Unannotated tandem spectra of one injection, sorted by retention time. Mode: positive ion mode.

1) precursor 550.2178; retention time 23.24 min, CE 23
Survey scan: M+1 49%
mz=62.9359 int=82
mz=142.0999 int=100
mz=244.8965 int=92
mz=266.8271 int=99
mz=278.7264 int=85

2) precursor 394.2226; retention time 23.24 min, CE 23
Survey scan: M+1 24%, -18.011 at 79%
mz=138.9826 int=76
mz=211.1354 int=100
mz=300.1461 int=89

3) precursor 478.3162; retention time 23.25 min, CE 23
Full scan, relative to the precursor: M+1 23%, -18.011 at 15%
mz=91.8578 int=94
mz=121.8383 int=100
mz=189.1493 int=98
mz=273.2325 int=100
mz=345.4241 int=85
mz=387.8268 int=96

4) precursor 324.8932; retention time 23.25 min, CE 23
mz=76.0093 int=68
mz=144.1127 int=54
mz=202.0888 int=100
mz=225.8896 int=56

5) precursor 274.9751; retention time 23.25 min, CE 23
mz=62.9650 int=95
mz=178.1979 int=100
mz=267.1796 int=97

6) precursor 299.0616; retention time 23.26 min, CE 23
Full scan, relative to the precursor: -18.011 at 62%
mz=229.9019 int=84
mz=299.0615 int=100

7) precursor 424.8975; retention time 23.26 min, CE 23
mz=95.9605 int=88
mz=104.8879 int=100
mz=106.1263 int=82
mz=183.2040 int=75
mz=238.1699 int=81

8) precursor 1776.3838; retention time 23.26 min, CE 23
mz=171.2365 int=89
mz=223.1367 int=69
mz=509.4453 int=79
mz=883.8002 int=83
mz=925.7879 int=86
mz=998.3212 int=100
mz=1406.3483 int=76

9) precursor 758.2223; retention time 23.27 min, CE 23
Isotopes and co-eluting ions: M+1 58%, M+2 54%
mz=87.8849 int=4
mz=146.8495 int=4
mz=149.0451 int=9
mz=167.0555 int=13
mz=184.0734 int=29
mz=204.8263 int=4
mz=221.0845 int=15
mz=225.0440 int=7
mz=239.0949 int=19
mz=281.0511 int=25
mz=295.1040 int=6
mz=299.0617 int=100
mz=336.4134 int=5
mz=341.0183 int=8
mz=355.0698 int=40
mz=359.0280 int=39
mz=393.9734 int=4
mz=415.0368 int=43
mz=429.0881 int=53
mz=474.9986 int=4
mz=503.1063 int=52
mz=758.2176 int=7

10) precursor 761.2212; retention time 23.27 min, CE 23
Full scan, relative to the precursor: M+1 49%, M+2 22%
mz=152.9118 int=10
mz=184.0732 int=100
mz=205.2228 int=8
mz=232.2686 int=9
mz=283.0503 int=13
mz=299.0613 int=16
mz=301.0600 int=15
mz=356.0695 int=11
mz=361.0265 int=13
mz=417.0359 int=9
mz=418.0351 int=11
mz=430.0891 int=14
mz=431.0885 int=11
mz=432.0886 int=17
mz=485.1028 int=9
mz=505.1079 int=16
mz=506.1049 int=12
mz=642.7156 int=10

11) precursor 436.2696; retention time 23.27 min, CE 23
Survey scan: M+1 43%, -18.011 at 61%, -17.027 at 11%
mz=59.9459 int=96
mz=68.0054 int=90
mz=80.9468 int=92
mz=194.0564 int=95
mz=201.8068 int=100
mz=219.1292 int=92

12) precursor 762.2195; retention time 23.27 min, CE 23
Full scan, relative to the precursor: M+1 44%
mz=81.0304 int=29
mz=85.0329 int=35
mz=164.0323 int=31
mz=184.0735 int=100
mz=229.7641 int=29
mz=272.7534 int=30
mz=299.0622 int=53
mz=329.9664 int=34
mz=690.4557 int=30

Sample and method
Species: Homo sapiens
Acquired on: Thermo Orbitrap Exploris 240
Preparation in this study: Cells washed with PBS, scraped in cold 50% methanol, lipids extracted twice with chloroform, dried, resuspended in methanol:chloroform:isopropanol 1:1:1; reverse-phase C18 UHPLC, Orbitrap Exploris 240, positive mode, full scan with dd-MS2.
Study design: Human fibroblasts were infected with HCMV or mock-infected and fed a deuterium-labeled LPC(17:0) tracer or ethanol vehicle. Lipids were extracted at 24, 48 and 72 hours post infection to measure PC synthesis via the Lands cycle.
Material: cultured fibroblast cells
Strain: HFF-hTERT fibroblasts
Treatment: HCMV infection (TB40/E-GFP)
Time: 72 hours post infection
Project: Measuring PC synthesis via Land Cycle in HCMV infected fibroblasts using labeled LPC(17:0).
